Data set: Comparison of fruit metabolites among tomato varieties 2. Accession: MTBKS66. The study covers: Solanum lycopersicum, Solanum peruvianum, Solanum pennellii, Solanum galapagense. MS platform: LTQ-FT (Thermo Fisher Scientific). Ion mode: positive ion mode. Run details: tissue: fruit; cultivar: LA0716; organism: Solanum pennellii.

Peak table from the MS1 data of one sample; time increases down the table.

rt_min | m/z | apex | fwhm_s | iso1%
5.22 | 1101.727 | 4.4e4 | 15 | -
5.25 | 1114.559 | 1.3e4 | 29 | -
5.30 | 235.182 | 1.8e5 | 7 | 19
5.30 | 311.997 | 1.1e5 | 8 | -
5.30 | 378.039 | 4.9e4 | 10 | -
5.30 | 267.953 | 3.7e4 | 8 | -
5.30 | 810.449 | 1.9e4 | 74 | -
5.47 | 311.997 | 1.1e5 | 8 | -
5.55 | 1114.560 | 1.6e4 | 10 | -
5.58 | 1101.700 | 6.6e4 | 53 | -
5.58 | 309.005 | 5.3e4 | 26 | -
5.58 | 1123.685 | 3.8e4 | 84 | -
5.58 | 553.263 | 3.3e4 | 13 | -
5.58 | 811.400 | 3.3e4 | 23 | -
5.58 | 269.949 | 2.0e4 | 41 | -
5.58 | 1103.707 | 1.5e4 | 13 | -
5.58 | 1361.269 | 1.3e4 | 10 | -
5.63 | 829.896 | 1.8e4 | 49 | -
5.63 | 415.199 | 1.5e4 | 21 | -
5.63 | 609.241 | 1.3e4 | 13 | 42
5.69 | 311.997 | 1.0e5 | 13 | 18
5.69 | 378.039 | 4.6e4 | 13 | -
5.74 | 553.601 | 2.2e4 | 7 | -
5.77 | 812.425 | 2.4e4 | 49 | -
5.80 | 311.996 | 1.3e5 | 13 | 9
5.80 | 818.420 | 5.8e4 | 13 | 69
5.80 | 311.002 | 4.9e4 | 20 | -
5.80 | 834.415 | 1.4e4 | 36 | -
5.82 | 267.951 | 5.0e4 | 20 | -
5.82 | 1102.713 | 3.4e4 | 49 | 33
5.82 | 811.401 | 2.9e4 | 26 | 12
5.82 | 235.183 | 1.9e4 | 8 | -
5.82 | 1118.739 | 1.4e4 | 44 | -
5.88 | 1217.571 | 1.9e4 | 20 | -
5.96 | 611.294 | 8.5e4 | 8 | -
5.96 | 376.042 | 5.6e4 | 7 | -
5.99 | 265.955 | 5.3e4 | 16 | -
5.99 | 267.953 | 4.5e4 | 8 | -
6.04 | 309.995 | 5.8e4 | 8 | -
6.04 | 818.419 | 4.7e4 | 10 | 38
6.04 | 236.185 | 2.9e4 | 13 | -
6.10 | 811.924 | 9.5e4 | 8 | -
6.10 | 309.006 | 4.7e4 | 13 | -
6.21 | 705.187 | 3.7e4 | 8 | -
6.21 | 885.251 | 2.2e4 | 8 | -
6.24 | 360.150 | 7.3e4 | 7 | -
6.24 | 543.133 | 5.7e4 | 11 | -
6.24 | 381.075 | 3.2e4 | 10 | -
6.24 | 376.034 | 2.2e4 | 9 | -
6.27 | 667.230 | 1.1e5 | 10 | 27
6.29 | 685.240 | 5.7e4 | 9 | -
6.29 | 219.027 | 3.9e4 | 11 | -
6.34 | 191.103 | 1.1e5 | 6 | -
6.34 | 665.260 | 3.0e4 | 9 | -
6.34 | 811.917 | 1.5e4 | 8 | -
6.34 | 172.170 | 1.2e4 | 11 | -
6.37 | 810.415 | 1.1e5 | 14 | -
6.37 | 307.043 | 5.3e4 | 6 | -
6.37 | 611.202 | 4.2e4 | 9 | -
6.37 | 341.155 | 3.9e4 | 5 | -
6.37 | 545.219 | 1.3e4 | 6 | -
6.39 | 235.181 | 1.5e5 | 6 | 17
6.39 | 409.291 | 2.8e4 | 6 | -
6.42 | 845.324 | 1.7e5 | 6 | -
6.42 | 157.061 | 1.2e5 | 6 | -
6.42 | 380.032 | 6.9e4 | 38 | -
6.42 | 449.150 | 5.1e4 | 7 | -
6.42 | 446.187 | 2.3e4 | 7 | -
6.42 | 324.207 | 1.5e4 | 21 | -
6.42 | 294.264 | 1.3e4 | 8 | -
6.45 | 343.123 | 1.2e5 | 7 | 32
6.45 | 255.107 | 5.2e4 | 7 | -
6.45 | 249.206 | 4.8e4 | 19 | -
6.45 | 251.076 | 3.7e4 | 10 | -
6.45 | 431.140 | 2.5e4 | 9 | -
6.45 | 723.180 | 2.0e4 | 10 | -
6.45 | 269.083 | 1.9e4 | 13 | -
6.45 | 168.066 | 1.4e4 | 19 | -
6.48 | 523.186 | 7.6e4 | 16 | -
6.48 | 543.132 | 5.1e4 | 15 | -
6.48 | 361.134 | 3.5e4 | 12 | -
6.48 | 1029.361 | 2.5e4 | 17 | -
6.48 | 705.185 | 2.4e4 | 11 | -
6.48 | 522.203 | 2.3e4 | 24 | -
6.51 | 360.150 | 1.7e5 | 26 | 13
6.51 | 490.177 | 1.6e5 | 9 | -
6.51 | 1369.469 | 8.7e4 | 12 | 62
6.51 | 1189.409 | 3.8e4 | 14 | -
6.51 | 490.170 | 3.0e4 | 7 | -
6.51 | 222.097 | 2.9e4 | 16 | -
6.51 | 1117.386 | 2.6e4 | 11 | 111
6.51 | 148.060 | 2.3e4 | 10 | -
6.51 | 832.294 | 1.9e4 | 7 | -
6.51 | 487.159 | 1.9e4 | 14 | -
6.51 | 505.184 | 1.1e4 | 9 | -
6.53 | 649.218 | 1.4e5 | 9 | 26
6.53 | 487.166 | 1.1e5 | 11 | -
6.53 | 505.176 | 1.1e5 | 14 | 21
6.53 | 667.229 | 6.6e4 | 12 | 30
6.53 | 847.292 | 6.3e4 | 14 | 31
6.53 | 204.087 | 6.1e4 | 12 | -
6.53 | 269.088 | 5.9e4 | 11 | -
6.53 | 289.092 | 3.1e4 | 11 | -
6.53 | 360.154 | 1.2e4 | 23 | -
6.56 | 325.115 | 9.0e4 | 12 | -
6.56 | 1198.412 | 4.9e4 | 11 | 123
6.56 | 685.226 | 4.3e4 | 17 | 26
6.56 | 1369.973 | 3.3e4 | 7 | 166
6.56 | 1027.857 | 2.3e4 | 9 | -
6.56 | 1369.412 | 1.8e4 | 11 | -
6.56 | 378.029 | 1.5e4 | 17 | -
6.59 | 490.212 | 2.1e4 | 7 | -
6.62 | 524.190 | 1.5e4 | 14 | -
6.65 | 723.194 | 1.7e5 | 14 | 21
6.65 | 1065.309 | 6.0e4 | 12 | 46
6.65 | 222.097 | 5.9e4 | 10 | -
6.65 | 1044.378 | 4.5e4 | 8 | -
6.65 | 513.085 | 2.8e4 | 6 | -
6.68 | 702.265 | 1.1e5 | 16 | 31
6.71 | 1019.293 | 6.7e4 | 7 | -
6.73 | 981.472 | 1.5e4 | 14 | 95
6.76 | 263.016 | 6.3e4 | 14 | -
6.76 | 381.035 | 1.2e4 | 42 | -
6.79 | 235.180 | 1.8e5 | 9 | 17
6.79 | 610.274 | 1.6e4 | 14 | -
6.82 | 607.171 | 1.3e5 | 9 | 19
6.82 | 445.193 | 7.8e4 | 7 | -
6.82 | 546.203 | 1.9e4 | 11 | -
6.82 | 607.161 | 1.8e4 | 9 | -
6.82 | 242.087 | 1.7e4 | 9 | -
6.85 | 810.415 | 1.4e5 | 15 | 35
6.85 | 571.234 | 1.2e5 | 7 | 18
6.85 | 294.264 | 2.8e4 | 14 | -
6.85 | 1027.383 | 2.7e4 | 9 | 76
6.85 | 611.286 | 1.5e4 | 12 | -
6.88 | 609.270 | 5.3e4 | 14 | -
6.88 | 234.097 | 3.6e4 | 8 | -
6.91 | 295.102 | 2.2e4 | 13 | -
6.94 | 211.081 | 9.8e4 | 5 | -
6.94 | 323.097 | 9.2e4 | 12 | -
6.94 | 193.070 | 2.4e4 | 12 | -
6.96 | 193.071 | 1.7e5 | 6 | -
6.96 | 305.087 | 1.7e5 | 5 | -
6.96 | 645.187 | 1.4e5 | 5 | -
6.96 | 368.155 | 1.2e5 | 6 | -
6.96 | 218.066 | 8.8e4 | 5 | -
6.96 | 621.187 | 8.0e4 | 7 | -
6.99 | 355.123 | 4.5e4 | 7 | -
6.99 | 251.623 | 3.3e4 | 7 | -
6.99 | 218.102 | 2.5e4 | 17 | -
7.02 | 324.129 | 1.1e5 | 8 | -
7.02 | 176.055 | 3.1e4 | 8 | -
7.05 | 159.113 | 5.3e4 | 8 | -
7.07 | 268.104 | 1.2e5 | 13 | -
7.07 | 362.084 | 1.8e4 | 11 | -
7.10 | 381.078 | 2.2e4 | 28 | -
7.10 | 273.075 | 1.7e4 | 9 | -
7.13 | 249.206 | 5.2e4 | 43 | -
7.13 | 167.136 | 3.9e4 | 5 | -
7.15 | 190.071 | 1.2e5 | 8 | -
7.18 | 195.087 | 1.6e4 | 11 | -
7.18 | 376.029 | 1.4e4 | 15 | -
7.20 | 190.071 | 9.8e4 | 11 | -
7.20 | 1101.692 | 5.9e4 | 270 | -
7.20 | 115.087 | 1.5e4 | 12 | -
7.28 | 235.181 | 1.4e5 | 9 | -
7.31 | 333.264 | 2.5e4 | 6 | -
7.33 | 167.136 | 1.7e5 | 4 | 20
7.33 | 263.149 | 3.7e4 | 8 | -
7.33 | 254.144 | 3.7e4 | 6 | -
7.33 | 363.995 | 1.3e4 | 24 | -
7.36 | 377.041 | 5.0e4 | 76 | -
7.36 | 811.915 | 2.2e4 | 37 | -
7.36 | 609.258 | 2.0e4 | 25 | -
7.38 | 339.154 | 1.4e5 | 22 | 20
7.38 | 379.038 | 4.5e4 | 97 | -
7.38 | 540.945 | 2.2e4 | 38 | 64
7.38 | 391.284 | 1.2e4 | 113 | -
7.41 | 195.087 | 1.8e4 | 15 | -
7.43 | 810.411 | 1.7e5 | 49 | 76
7.43 | 207.159 | 1.7e4 | 51 | -
7.43 | 1118.717 | 1.2e4 | 19 | -
7.46 | 235.180 | 1.8e5 | 24 | 15
7.46 | 1102.696 | 4.0e4 | 235 | 43
7.46 | 818.910 | 1.3e4 | 27 | -
7.49 | 249.206 | 5.4e4 | 16 | 18
7.49 | 540.611 | 2.6e4 | 46 | -
7.52 | 230.990 | 2.1e4 | 10 | -
7.54 | 294.263 | 2.4e4 | 28 | -
7.57 | 235.181 | 1.6e5 | 8 | -
7.57 | 818.409 | 1.5e4 | 24 | -
7.60 | 195.087 | 1.7e4 | 13 | -
7.62 | 610.282 | 1.5e5 | 76 | -
7.62 | 249.206 | 4.6e4 | 8 | -
7.62 | 210.061 | 3.2e4 | 6 | -
7.62 | 206.102 | 1.5e4 | 14 | -
7.65 | 380.032 | 9.4e4 | 79 | -
7.70 | 308.000 | 1.3e4 | 20 | -
7.73 | 906.426 | 2.5e4 | 27 | -
7.73 | 235.182 | 1.2e4 | 14 | -
7.73 | 238.092 | 1.2e4 | 10 | -
7.76 | 235.180 | 1.6e5 | 13 | 19
7.76 | 381.035 | 1.6e4 | 62 | -
7.76 | 266.232 | 1.4e4 | 42 | -
7.79 | 423.017 | 8.1e4 | 7 | 11
7.79 | 599.056 | 1.2e4 | 12 | -
7.81 | 235.180 | 1.7e5 | 28 | -
7.81 | 409.019 | 4.6e4 | 17 | -
7.81 | 385.061 | 2.4e4 | 8 | -
7.81 | 308.021 | 1.4e4 | 32 | -
7.81 | 206.102 | 1.3e4 | 19 | -
7.84 | 230.990 | 1.7e5 | 15 | 7
7.84 | 234.061 | 8.7e4 | 10 | -
7.84 | 249.206 | 4.7e4 | 19 | -
7.84 | 402.087 | 4.0e4 | 13 | -
7.87 | 404.034 | 2.8e4 | 12 | -
7.87 | 195.088 | 1.9e4 | 15 | -
7.90 | 423.017 | 1.1e5 | 14 | 12
7.93 | 193.034 | 4.2e4 | 15 | -
7.93 | 604.047 | 1.1e4 | 38 | -
7.96 | 210.061 | 9.0e4 | 24 | -
7.96 | 402.087 | 5.1e4 | 34 | 16
7.96 | 500.048 | 3.6e4 | 16 | -
7.96 | 601.045 | 1.9e4 | 25 | -
7.96 | 823.034 | 1.3e4 | 10 | -
7.98 | 234.061 | 1.3e5 | 9 | -
7.98 | 409.019 | 4.3e4 | 25 | 15
7.98 | 407.043 | 1.3e4 | 17 | -
8.01 | 193.034 | 6.7e4 | 12 | -
8.07 | 230.990 | 1.5e5 | 18 | 8
8.07 | 500.549 | 1.3e4 | 63 | -
8.10 | 210.061 | 9.5e4 | 16 | -
8.10 | 249.206 | 4.7e4 | 7 | -
8.10 | 195.088 | 1.9e4 | 18 | -
8.10 | 437.972 | 1.8e4 | 34 | -
8.14 | 238.092 | 2.1e4 | 30 | -
8.17 | 207.159 | 1.2e4 | 23 | -
8.20 | 193.034 | 1.1e5 | 15 | -
8.20 | 210.061 | 8.3e4 | 11 | -
8.20 | 407.043 | 1.4e4 | 73 | -
8.23 | 385.061 | 9.6e4 | 9 | -
8.23 | 249.206 | 4.5e4 | 14 | -
8.23 | 577.088 | 3.2e4 | 53 | 25
8.23 | 1153.668 | 2.7e4 | 33 | 30
8.26 | 235.180 | 1.2e5 | 13 | -
8.26 | 769.114 | 5.0e4 | 47 | -
8.26 | 1153.166 | 4.1e4 | 31 | -
8.26 | 596.061 | 3.1e4 | 78 | -
8.26 | 1345.194 | 1.1e4 | 13 | -
8.32 | 230.990 | 1.2e5 | 9 | -
8.32 | 1249.179 | 2.9e4 | 27 | -
8.38 | 385.061 | 8.7e4 | 9 | 14
8.38 | 770.117 | 1.2e4 | 43 | -
8.38 | 204.087 | 1.1e4 | 27 | -
8.41 | 230.990 | 1.1e5 | 7 | -
8.41 | 1249.681 | 2.4e4 | 35 | 34
8.41 | 1250.182 | 1.5e4 | 33 | -
8.44 | 235.064 | 2.5e4 | 25 | -
8.44 | 692.074 | 1.6e4 | 75 | -
8.44 | 195.088 | 1.5e4 | 27 | -
8.44 | 786.141 | 1.3e4 | 80 | -
8.47 | 379.039 | 2.9e4 | 14 | -
8.47 | 1154.170 | 2.0e4 | 29 | -
8.47 | 238.092 | 2.0e4 | 31 | -
8.47 | 207.159 | 1.3e4 | 20 | -
8.50 | 210.061 | 9.0e4 | 22 | -
8.50 | 596.563 | 1.7e4 | 56 | -
8.56 | 423.017 | 9.3e4 | 22 | -
8.56 | 249.206 | 4.2e4 | 11 | -
8.56 | 631.007 | 2.3e4 | 97 | -
8.59 | 404.034 | 3.3e4 | 20 | -
8.59 | 599.057 | 1.6e4 | 38 | -
8.65 | 210.061 | 8.9e4 | 16 | -
8.65 | 500.048 | 3.7e4 | 56 | -
8.68 | 402.088 | 4.9e4 | 27 | -
8.68 | 198.185 | 1.4e4 | 43 | -
8.71 | 235.180 | 1.3e5 | 29 | -
8.71 | 404.035 | 2.6e4 | 9 | -
8.77 | 249.206 | 4.3e4 | 24 | -
8.77 | 245.077 | 1.2e4 | 60 | -
8.80 | 230.990 | 1.2e5 | 29 | 6
8.80 | 193.034 | 8.2e4 | 20 | -
8.80 | 801.307 | 1.9e4 | 104 | 47
8.80 | 308.021 | 1.5e4 | 9 | -
8.83 | 619.056 | 1.2e4 | 74 | -
8.86 | 238.092 | 1.7e4 | 32 | -
8.86 | 195.088 | 1.6e4 | 20 | -
8.89 | 234.061 | 1.4e5 | 14 | -
8.89 | 438.980 | 3.5e4 | 83 | -
8.89 | 601.046 | 2.2e4 | 87 | -
8.92 | 286.103 | 1.2e4 | 49 | -
8.95 | 308.091 | 1.5e4 | 14 | -
8.98 | 235.180 | 1.7e5 | 16 | 14
8.98 | 193.034 | 5.0e4 | 24 | -
9.01 | 234.061 | 9.8e4 | 7 | -
9.01 | 230.990 | 9.5e4 | 10 | -
9.01 | 380.032 | 8.4e4 | 37 | -
9.01 | 249.206 | 3.8e4 | 14 | -
9.03 | 266.232 | 1.5e4 | 42 | -
9.03 | 195.088 | 1.3e4 | 9 | -
9.06 | 404.035 | 2.4e4 | 23 | -
9.06 | 294.264 | 2.0e4 | 10 | 26
9.06 | 1002.942 | 1.3e4 | 63 | -
9.09 | 249.206 | 4.4e4 | 38 | -
9.09 | 500.048 | 2.3e4 | 21 | -
9.12 | 235.180 | 1.7e5 | 19 | -
9.12 | 377.041 | 4.3e4 | 66 | -
9.12 | 402.088 | 4.0e4 | 36 | -
9.12 | 206.066 | 2.2e4 | 12 | -
9.15 | 308.021 | 1.2e4 | 35 | -
9.18 | 210.061 | 6.0e4 | 34 | -
9.18 | 409.019 | 4.7e4 | 82 | -
9.18 | 438.980 | 2.9e4 | 29 | -
9.18 | 162.076 | 1.5e4 | 7 | -
9.21 | 236.184 | 2.4e4 | 14 | -
9.24 | 324.207 | 1.4e4 | 172 | -
9.27 | 234.061 | 7.5e4 | 7 | -
9.27 | 609.270 | 5.4e4 | 91 | 40
9.27 | 379.038 | 4.7e4 | 38 | -
9.30 | 230.990 | 7.8e4 | 24 | -
9.30 | 376.042 | 2.2e4 | 48 | -
9.30 | 195.088 | 1.9e4 | 26 | -
9.30 | 540.946 | 1.7e4 | 36 | -
9.32 | 193.034 | 3.0e4 | 24 | -
9.35 | 906.427 | 2.6e4 | 77 | 90
9.35 | 198.185 | 1.6e4 | 15 | -
9.38 | 380.032 | 9.3e4 | 15 | -
9.38 | 811.918 | 1.6e4 | 36 | -
9.38 | 235.178 | 1.2e4 | 29 | -
9.38 | 339.155 | 1.1e4 | 50 | -
9.41 | 235.180 | 1.8e5 | 31 | -
9.41 | 162.076 | 2.7e4 | 14 | -
9.44 | 378.038 | 2.1e4 | 63 | -
9.47 | 235.181 | 1.6e5 | 8 | -
9.49 | 162.076 | 2.9e4 | 8 | -
9.55 | 377.041 | 4.6e4 | 55 | 13
9.55 | 381.035 | 1.4e4 | 90 | -
9.58 | 195.088 | 1.7e4 | 29 | -
9.61 | 235.181 | 1.7e5 | 7 | -
9.69 | 294.264 | 2.4e4 | 45 | -
9.69 | 540.611 | 1.7e4 | 15 | -
9.72 | 210.061 | 4.0e4 | 12 | -
9.72 | 249.206 | 3.4e4 | 9 | -
9.78 | 811.416 | 6.5e4 | 62 | 11
9.78 | 236.184 | 2.9e4 | 26 | -
9.78 | 266.233 | 1.6e4 | 21 | -
9.78 | 1118.721 | 1.2e4 | 17 | -
9.81 | 609.290 | 2.1e4 | 118 | -
9.84 | 235.180 | 1.6e5 | 25 | 17
9.84 | 810.414 | 1.6e5 | 78 | 86
9.84 | 249.206 | 3.8e4 | 17 | -
9.84 | 238.092 | 1.8e4 | 15 | -
9.87 | 198.185 | 1.6e4 | 42 | -
9.89 | 244.093 | 1.3e5 | 7 | -
9.92 | 294.264 | 2.3e4 | 14 | -
9.92 | 811.917 | 2.0e4 | 36 | -
9.92 | 540.611 | 1.7e4 | 26 | -
9.95 | 249.206 | 3.3e4 | 11 | -
9.98 | 607.207 | 8.1e4 | 9 | -
9.98 | 245.077 | 1.4e4 | 13 | -
9.98 | 207.159 | 1.2e4 | 21 | -
10.01 | 308.093 | 5.3e4 | 9 | -
10.01 | 339.155 | 1.2e4 | 11 | -
10.04 | 230.990 | 7.0e4 | 7 | -
10.04 | 210.061 | 6.9e4 | 7 | 9
10.04 | 402.087 | 4.4e4 | 9 | -
10.07 | 423.017 | 5.6e4 | 21 | -
10.07 | 404.034 | 3.0e4 | 5 | -
10.07 | 407.043 | 1.5e4 | 13 | -
10.07 | 437.972 | 1.4e4 | 33 | -
10.07 | 322.077 | 1.3e4 | 15 | -
10.10 | 162.076 | 3.8e4 | 30 | -
10.10 | 409.019 | 3.8e4 | 11 | -
10.10 | 238.092 | 1.6e4 | 11 | -
10.10 | 234.057 | 1.4e4 | 17 | -
10.16 | 193.034 | 1.8e5 | 15 | 7
10.16 | 210.061 | 8.1e4 | 22 | 8
10.16 | 234.062 | 3.7e4 | 8 | -
10.16 | 1249.133 | 1.7e4 | 10 | 41
10.20 | 385.061 | 1.5e5 | 12 | 15
10.20 | 1153.166 | 8.7e4 | 12 | 47
10.20 | 769.114 | 8.1e4 | 15 | 23
10.20 | 1153.667 | 5.9e4 | 12 | 69
10.20 | 1249.179 | 5.5e4 | 12 | 102
10.20 | 230.990 | 5.2e4 | 8 | -
10.20 | 577.088 | 4.5e4 | 15 | -
10.20 | 1345.191 | 2.0e4 | 10 | 102
10.20 | 1153.131 | 1.2e4 | 10 | -
10.23 | 253.092 | 1.6e4 | 12 | -
10.27 | 385.061 | 1.1e5 | 9 | 21
10.27 | 692.074 | 1.4e4 | 21 | -
10.30 | 230.990 | 7.2e4 | 7 | -
10.30 | 210.061 | 7.0e4 | 12 | -
10.30 | 500.048 | 3.0e4 | 22 | -
10.30 | 404.035 | 2.7e4 | 19 | 33
10.30 | 540.946 | 1.5e4 | 44 | -
10.30 | 198.185 | 1.4e4 | 19 | -
10.33 | 249.206 | 4.0e4 | 33 | -
10.33 | 596.061 | 2.6e4 | 21 | -
10.33 | 599.057 | 1.4e4 | 21 | -
